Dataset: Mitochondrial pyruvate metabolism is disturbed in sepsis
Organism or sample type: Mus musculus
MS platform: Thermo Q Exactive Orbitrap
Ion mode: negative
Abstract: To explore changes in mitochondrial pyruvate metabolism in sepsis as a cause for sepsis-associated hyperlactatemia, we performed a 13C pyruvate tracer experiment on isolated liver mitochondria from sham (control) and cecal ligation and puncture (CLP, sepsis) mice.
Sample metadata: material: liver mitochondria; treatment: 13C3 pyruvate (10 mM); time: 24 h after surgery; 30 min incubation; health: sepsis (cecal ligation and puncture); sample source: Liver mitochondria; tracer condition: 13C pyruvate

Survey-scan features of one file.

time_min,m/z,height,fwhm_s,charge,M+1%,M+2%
26.15,397.233,3.7e5,21,-,-,-
26.15,396.311,3.5e5,16,-,-,-
26.15,485.196,3.5e5,11,-,-,-
26.16,271.202,3.1e5,14,-,-,-
26.17,115.922,5.9e5,9,-,-,-
26.17,303.228,3.3e5,18,-,-,-
26.18,256.191,2.4e6,30,-,-,-
26.19,385.305,3.8e6,32,1,23,-
26.19,237.136,4.8e5,31,-,-,-
26.19,350.195,3.8e5,101,-,-,-
26.20,239.067,8.5e6,12,-,-,-
26.20,99.009,7.4e5,3,-,-,-
26.20,185.118,3.6e5,13,-,-,-
26.20,109.029,3.6e5,67,-,-,-
26.20,224.075,3.3e5,13,-,-,-
26.20,332.162,3.2e5,15,-,-,-
26.21,326.196,2.2e6,136,1,19,-
26.21,354.263,3.5e5,12,-,-,-
26.22,365.243,2.1e6,19,1,22,-
26.23,395.254,1.2e6,14,-,-,-
26.23,368.315,6.0e5,17,-,-,-
26.23,372.201,3.2e5,34,-,-,-
26.24,240.070,8.8e5,12,-,-,-
26.24,167.071,3.8e5,32,-,-,-
26.24,313.164,3.4e5,10,-,-,-
26.25,384.201,4.2e5,21,-,-,-
26.25,156.067,3.2e5,10,-,-,-
26.26,296.131,5.1e5,21,-,-,-
26.26,225.132,4.5e5,24,-,-,-
26.26,381.311,3.3e5,22,-,-,-
26.26,520.328,3.2e5,7,-,-,-
26.27,383.253,4.9e6,20,1,22,-
26.27,140.108,2.3e6,22,-,-,-
26.27,351.227,5.2e5,68,-,-,-
26.27,359.209,4.6e5,17,-,-,-
26.27,329.151,4.1e5,9,-,-,-
26.28,236.105,1.8e6,12,-,-,-
26.28,279.207,1.5e6,26,-,-,-
26.28,221.154,1.2e6,13,-,-,-
26.28,267.215,7.7e5,17,-,-,-
26.28,143.127,4.8e5,16,-,-,-
26.28,393.347,3.6e5,27,-,-,-
26.29,323.232,3.1e6,23,1,18,-
26.29,296.205,3.5e5,29,-,-,-
26.29,225.160,3.2e5,13,-,-,-
26.30,250.180,1.1e6,43,-,-,-
26.30,264.160,6.2e5,64,-,-,-
26.31,220.146,6.5e5,11,-,-,-
26.31,298.220,3.3e5,17,-,-,-
26.31,326.232,7.9e6,20,1,19,-
26.31,302.188,3.2e5,8,-,-,-
26.32,255.179,4.7e5,29,-,-,-
26.32,324.179,3.4e5,7,-,-,-
26.33,250.144,1.1e6,49,-,-,-
26.33,194.155,7.4e5,21,-,-,-
26.33,181.171,3.4e5,10,-,-,-
26.33,221.165,3.2e5,13,-,-,-
26.34,416.021,1.7e6,14,-,-,-
26.35,309.169,1.1e6,13,-,-,-
26.35,334.201,4.3e5,136,-,-,-
26.36,315.191,6.7e5,21,-,-,-
26.36,251.176,4.2e5,19,-,-,-
26.36,357.209,3.3e5,14,-,-,-
26.39,270.243,3.2e5,6,-,-,-
26.40,236.129,4.1e6,24,1,14,-
26.40,227.176,1.6e6,14,-,-,-
26.40,453.169,3.8e5,4,-,-,-
26.41,239.165,5.2e5,26,-,-,-
26.41,309.253,4.0e5,13,-,-,-
26.41,167.108,3.6e5,22,-,-,-
26.42,183.186,1.6e6,13,-,-,-
26.42,387.248,3.3e5,17,-,-,-
26.43,363.227,1.0e6,28,-,-,-
26.43,296.222,5.7e5,28,-,-,-
26.43,399.249,4.4e5,139,-,-,-
26.46,403.236,4.2e5,12,-,-,-
26.47,372.249,3.6e5,6,-,-,-
26.48,239.128,6.5e6,14,1,13,-
26.48,306.170,2.1e6,17,-,-,-
26.48,195.139,1.4e6,14,-,-,-
26.48,325.248,6.3e5,38,-,-,-
26.48,293.222,3.2e5,15,-,-,-
26.49,257.139,1.3e6,13,-,-,-
26.49,377.243,3.9e5,11,-,-,-
26.49,367.222,3.7e5,72,-,-,-
26.50,343.258,6.4e6,25,1,19,-
26.50,371.253,6.2e6,19,-,-,-
26.50,254.212,6.2e5,19,-,-,-
26.50,347.209,4.8e5,22,-,-,-
26.51,368.152,9.9e5,37,-,-,-
26.51,240.196,5.9e5,18,-,-,-
26.51,131.071,3.5e5,14,-,-,-
26.51,284.241,3.3e5,16,-,-,-
26.52,113.022,2.7e6,60,-,-,-
26.52,216.160,1.7e6,13,-,-,-
26.52,341.214,1.2e6,60,-,-,-
26.52,269.139,5.1e5,13,-,-,-
26.52,279.178,3.7e5,13,-,-,-
26.52,435.286,3.7e5,20,-,-,-
26.53,299.233,1.8e6,21,1,19,-
26.53,305.162,4.8e5,13,-,-,-
26.53,395.327,4.1e5,13,-,-,-
26.53,427.281,4.3e6,17,1,24,-
26.53,241.155,3.6e5,19,-,-,-
26.53,594.412,3.5e5,9,-,-,-
26.54,311.233,1.4e6,30,-,-,-
26.54,372.257,1.3e6,16,-,-,-
26.54,236.165,9.1e5,40,-,-,-
26.54,410.254,3.5e5,8,-,-,-
26.55,283.210,3.9e6,25,-,-,-
26.55,509.360,2.6e6,14,1,28,-
26.55,320.180,1.5e6,20,-,-,-
26.55,384.237,9.2e5,13,-,-,-
26.55,99.006,7.8e5,35,-,-,-
26.55,238.217,6.1e5,14,-,-,-
26.55,496.339,5.8e5,11,-,-,-
26.55,407.254,5.5e5,21,-,-,-
26.55,370.167,4.5e5,24,-,-,-
26.55,324.180,3.6e5,44,-,-,-
26.55,449.265,3.5e5,11,-,-,-
26.55,538.386,3.3e5,10,-,-,-
26.56,413.337,1.2e6,36,1,25,-
26.56,238.181,8.5e5,37,-,-,-
26.56,200.148,7.0e5,15,-,-,-
26.56,413.264,5.0e5,114,-,-,-
26.56,391.259,4.9e5,15,-,-,-
26.56,251.152,4.2e5,16,-,-,-
26.56,157.051,4.0e5,229,-,-,-
26.57,234.149,7.3e5,32,-,-,-
26.57,388.316,6.6e5,9,-,-,-
26.57,396.311,5.2e5,9,-,-,-
26.57,455.275,3.9e5,14,-,-,-
26.57,353.315,3.7e5,4,-,-,-
26.57,158.127,3.5e5,10,-,-,-
26.58,343.230,7.3e6,19,1,9,-
26.58,380.254,9.9e5,15,-,-,-
26.58,313.248,6.6e5,26,-,-,-
26.58,359.289,4.6e5,12,-,-,-
26.58,414.369,4.3e5,33,-,-,-
26.58,124.040,3.8e5,256,-,-,-
26.58,307.201,3.5e5,19,-,-,-
26.58,380.206,3.4e5,44,-,-,-
26.59,199.145,6.7e6,16,-,-,-
26.59,308.146,1.6e6,39,-,-,-
26.59,181.009,1.4e6,22,-,-,-
26.59,370.222,1.2e6,33,-,-,-
26.59,253.168,8.7e5,14,-,-,-
26.59,379.331,8.5e5,10,-,-,-
26.59,453.369,6.2e5,35,-,-,-
26.59,382.222,5.4e5,146,-,-,-
26.59,319.214,5.1e5,22,-,-,-
26.59,133.924,4.6e5,127,-,-,-
26.59,499.375,4.6e5,9,-,-,-
26.59,307.173,4.4e5,14,-,-,-
26.60,269.186,5.4e6,15,1,15,-
26.60,328.211,4.2e6,25,-,-,-
26.60,132.923,3.8e6,180,-,-,-
26.60,439.353,9.9e5,41,-,-,-
26.60,325.200,9.3e5,17,-,-,-
26.60,329.207,9.1e5,17,-,-,-
26.60,480.217,7.2e5,15,-,-,-
26.60,185.043,7.1e5,35,-,-,-
26.60,636.459,6.7e5,10,-,-,-
26.60,316.167,6.2e5,22,-,-,-
26.60,259.181,5.3e5,19,-,-,-
26.60,298.162,4.4e5,7,-,-,-
26.60,116.972,4.2e5,9,-,-,-
26.60,285.189,3.7e5,12,-,-,-
26.61,276.159,8.5e6,13,1,19,-
26.61,127.001,5.7e6,28,-,-,-
26.61,318.182,4.5e6,21,1,16,-
26.61,169.048,2.7e6,32,-,-,-
26.61,113.926,2.2e6,157,-,-,-
26.61,263.012,2.1e6,13,-,-,-
26.61,241.192,7.2e5,18,-,-,-
26.61,702.517,7.1e5,11,-,-,-
26.61,358.161,4.6e5,10,-,-,-
26.61,176.144,4.1e5,9,-,-,-
26.61,232.170,3.5e5,9,-,-,-
26.61,139.040,3.4e5,46,-,-,-
26.62,305.022,4.7e6,11,-,-,-
26.62,316.248,1.5e6,17,-,-,-
26.62,387.024,1.4e6,8,-,-,-
26.62,277.027,6.6e5,13,-,-,-
26.62,398.254,6.3e5,41,-,-,-
26.62,315.227,6.3e5,32,-,-,-
26.62,435.247,5.8e5,11,-,-,-
26.62,390.149,4.5e5,12,-,-,-
26.62,377.243,3.7e5,7,-,-,-
26.63,345.014,1.2e6,11,-,-,-
26.63,256.227,7.6e5,17,-,-,-
26.63,321.253,6.0e5,20,-,-,-
26.63,239.077,3.2e5,6,-,-,-
26.64,208.134,3.0e6,27,1,12,-
26.64,697.538,3.0e6,13,1,41,10
26.64,209.004,9.7e5,19,-,-,-
26.64,320.221,8.7e5,37,-,-,-
26.64,329.214,7.6e5,23,-,-,-
26.64,384.241,7.0e5,15,-,-,-
26.64,251.051,6.9e5,15,-,-,-
26.64,169.012,6.9e5,29,-,-,-
26.64,386.238,4.2e5,14,-,-,-
26.64,213.074,3.4e5,25,-,-,-
26.64,285.217,3.1e5,9,-,-,-
26.65,349.267,6.3e6,15,-,-,-
26.65,629.465,1.2e6,13,1,39,-
26.65,227.165,1.2e6,16,-,-,-
26.65,143.021,7.4e5,22,-,-,-
26.65,291.006,6.8e5,11,-,-,-
26.65,303.004,5.7e5,14,-,-,-
26.65,631.481,5.6e5,10,-,-,-
26.65,246.980,5.0e5,17,-,-,-
26.65,563.407,4.3e5,10,-,-,-
26.65,319.201,3.7e5,11,-,-,-
26.65,430.268,3.6e5,9,-,-,-
26.65,200.093,3.2e5,4,-,-,-
26.66,575.418,1.3e6,21,1,33,-
26.66,393.274,5.2e5,29,-,-,-
26.66,306.025,4.8e5,7,-,-,-
26.66,102.932,4.4e5,68,-,-,-
26.67,356.242,7.7e5,28,-,-,-
26.67,235.017,4.8e5,14,-,-,-
26.67,340.247,3.8e5,15,-,-,-
26.68,350.270,6.5e5,15,-,-,-
26.69,183.027,5.1e5,57,-,-,-
26.69,377.274,4.1e5,17,-,-,-
26.69,257.194,3.9e5,9,-,-,-
26.70,300.217,2.3e6,24,1,18,-
26.70,283.202,3.7e5,31,-,-,-
26.70,239.077,3.5e5,5,-,-,-
26.71,355.258,4.1e6,46,1,21,-
26.71,222.149,1.9e6,26,-,-,-
26.71,328.222,1.1e6,16,-,-,-
26.71,347.232,5.3e5,55,-,-,-
26.72,373.269,1.2e6,23,-,-,-
26.72,331.214,3.6e5,3,-,-,-
26.72,152.035,3.3e5,15,-,-,-
26.73,306.206,5.3e6,13,1,20,-
26.73,436.281,3.6e5,15,-,-,-
26.73,401.328,3.5e5,14,-,-,-
26.73,508.376,3.4e5,14,-,-,-
26.73,376.280,3.1e5,3,-,-,-
26.74,259.136,7.3e5,16,-,-,-
26.74,128.108,2.4e6,36,-,-,-
26.74,174.113,7.6e5,111,-,-,-
26.76,394.293,6.7e5,17,-,-,-
26.77,266.212,4.9e6,19,1,17,-
26.77,358.221,2.5e6,44,1,22,-
26.77,409.270,1.1e6,15,-,-,-
26.77,595.506,5.0e5,17,-,-,-
26.77,396.238,3.3e5,17,-,-,-
26.78,282.226,2.0e6,21,-,-,-
26.78,334.177,7.0e5,26,-,-,-
26.78,357.209,5.0e5,18,-,-,-
26.78,313.220,3.6e5,19,-,-,-
26.78,331.222,3.4e5,22,-,-,-
26.79,380.243,5.6e5,22,-,-,-
26.80,200.165,1.8e6,26,-,-,-
26.81,327.235,1.5e6,25,-,-,-
26.81,260.186,8.5e5,25,-,-,-
26.81,271.202,4.8e5,19,-,-,-
26.82,342.299,4.4e6,16,1,22,-
26.82,313.293,2.5e6,18,-,-,-
26.82,302.188,8.0e5,19,-,-,-
26.82,423.321,6.3e5,23,-,-,-
26.82,373.233,4.8e5,59,-,-,-
26.82,368.206,3.2e5,17,-,-,-
26.82,411.249,3.1e5,28,-,-,-
26.82,304.185,3.1e5,6,-,-,-
26.83,224.165,7.2e6,15,1,13,-
26.83,356.206,2.4e6,19,-,-,-
26.83,317.199,1.5e6,18,-,-,-
26.83,319.196,5.3e5,15,-,-,-
26.83,525.354,5.0e5,28,-,-,-
26.83,374.217,3.8e5,29,-,-,-
26.84,326.232,7.9e6,25,-,-,-
26.84,324.216,1.2e6,49,-,-,-
26.84,425.264,4.3e5,160,-,-,-
26.84,211.181,4.1e5,17,-,-,-
26.84,226.108,3.2e5,18,-,-,-
26.85,355.230,3.8e5,9,-,-,-
26.85,251.176,3.3e5,11,-,-,-
26.86,379.222,5.2e5,27,-,-,-
26.86,453.296,3.8e5,22,-,-,-
26.86,321.128,3.2e5,3,-,-,-
26.87,295.238,1.4e6,42,1,22,-
26.87,239.126,1.2e6,13,-,-,-
26.87,343.249,3.6e5,10,-,-,-
26.87,511.375,3.4e5,7,-,-,-
26.88,115.076,1.5e6,18,-,-,-
26.88,209.166,4.9e5,56,-,-,-
26.88,439.280,4.2e5,143,-,-,-
26.88,397.233,3.4e5,11,-,-,-
26.89,171.150,3.6e5,13,-,-,-
26.90,257.186,4.9e5,26,-,-,-
26.90,249.149,3.4e5,9,-,-,-
26.91,125.097,1.5e6,26,-,-,-
26.91,357.274,1.2e6,22,1,21,-
26.91,169.051,3.4e5,10,-,-,-
26.91,309.181,3.3e5,4,-,-,-
26.92,372.238,1.6e6,19,1,23,-
26.92,265.180,1.3e6,16,-,-,-
26.92,117.925,3.8e5,41,-,-,-
26.92,428.312,3.3e5,6,-,-,-
26.92,291.200,3.1e5,10,-,-,-
26.93,158.127,2.3e6,15,-,-,-
26.93,313.212,2.0e6,26,1,16,-
26.93,262.180,9.7e5,25,-,-,-
26.93,241.155,3.5e5,13,-,-,-
26.94,293.186,1.4e6,14,-,-,-
26.94,87.044,9.5e5,3,-,-,-
26.94,72.993,3.2e5,10,-,-,-
26.96,275.185,1.3e6,24,-,-,-
26.96,263.164,3.8e5,14,-,-,-
26.96,194.082,3.3e5,40,-,-,-
26.97,371.246,3.5e5,14,-,-,-
26.98,290.196,1.8e6,16,-,-,-
26.98,716.532,9.4e5,11,1,44,-
26.98,355.295,4.6e5,35,-,-,-
26.98,652.491,4.5e5,10,-,-,-
26.98,396.274,3.2e5,10,-,-,-
26.99,650.475,1.2e6,9,1,44,-
26.99,350.193,3.3e5,3,-,-,-
27.00,757.508,9.4e5,9,1,47,-
27.00,280.178,5.6e5,15,-,-,-
27.00,352.211,5.5e5,149,-,-,-
27.00,769.397,3.6e5,10,-,-,-
27.01,449.262,3.9e6,12,1,24,-
27.01,735.527,3.2e6,10,1,42,10
27.01,369.238,1.7e6,29,1,26,-
27.01,128.108,1.3e6,6,-,-,-
27.01,666.470,6.0e5,13,-,-,-
27.02,368.257,1.5e6,12,-,-,-
27.02,677.485,1.2e6,11,-,-,-
27.02,403.236,4.9e5,11,-,-,-
27.02,531.266,4.8e5,9,-,-,-
27.02,594.413,4.3e5,11,-,-,-
27.02,209.067,3.5e5,25,-,-,-
27.03,430.255,6.8e5,12,-,-,-
27.03,414.304,6.0e5,25,-,-,-
27.03,367.277,3.7e5,4,-,-,-
27.04,467.185,1.5e6,13,1,22,-
27.04,345.193,4.6e5,19,-,-,-
27.04,401.337,4.5e5,15,-,-,-
27.04,152.035,3.6e5,24,-,-,-
27.04,435.247,3.3e5,9,-,-,-
27.05,309.217,4.2e6,17,1,19,-
27.05,367.274,5.8e5,12,-,-,-
27.06,295.201,3.4e6,23,-,-,-
27.06,678.489,5.1e5,10,-,-,-
27.06,463.247,4.6e5,11,-,-,-
27.06,109.029,3.7e5,81,-,-,-
27.07,707.568,8.4e5,10,1,40,-
27.07,663.469,5.2e5,13,-,-,-
27.07,717.516,4.4e5,14,-,-,-
27.07,377.206,3.1e5,5,-,-,-
27.08,278.175,3.5e6,15,-,-,-
27.08,395.290,2.5e6,38,-,-,-
27.08,375.277,1.8e6,22,1,25,36
27.08,699.534,3.8e5,13,-,-,-
27.09,480.344,1.4e6,21,1,32,-
27.09,220.134,8.1e5,22,-,-,-
27.09,285.217,7.1e5,33,-,-,-
27.09,415.316,6.4e5,30,-,-,-
27.09,648.459,4.4e5,14,-,-,-
27.09,427.353,3.7e5,14,-,-,-
27.09,386.309,3.6e5,9,-,-,-
27.10,169.087,9.9e5,17,-,-,-
27.10,200.093,3.6e5,4,-,-,-
27.11,252.196,1.5e6,18,1,21,-
27.12,169.123,8.3e5,42,-,-,-
27.12,305.207,5.6e5,18,-,-,-
27.12,662.474,4.0e5,9,-,-,-
27.13,245.186,2.6e6,19,1,12,-
27.13,396.294,5.8e5,37,-,-,-
27.13,213.074,3.6e5,16,-,-,-
27.13,197.118,3.5e5,18,-,-,-
27.14,339.300,7.8e6,20,1,21,-
27.14,349.248,5.6e6,21,1,24,-
27.14,237.136,2.8e6,17,-,-,-
27.14,399.285,2.0e6,18,-,-,-
27.14,348.216,1.4e6,28,-,-,-
27.14,385.225,3.9e5,14,-,-,-
27.14,326.313,3.6e5,9,-,-,-
27.14,169.050,3.4e5,9,-,-,-
27.15,279.178,7.1e5,14,-,-,-
27.15,212.202,7.0e5,11,-,-,-
27.15,194.082,4.2e5,33,-,-,-
27.15,341.207,3.1e5,7,-,-,-
27.16,315.227,7.6e5,18,-,-,-
27.16,326.294,4.6e5,6,-,-,-
27.17,293.222,8.6e5,24,-,-,-
27.18,408.308,2.8e6,14,1,29,-
27.18,168.103,8.5e5,54,-,-,-
27.18,481.328,3.6e5,10,-,-,-
27.18,226.108,3.1e5,6,-,-,-
27.19,327.191,9.8e5,14,-,-,-
27.19,355.222,9.4e5,32,-,-,-
27.19,341.170,3.2e5,7,-,-,-
27.20,653.620,8.5e5,12,1,45,-
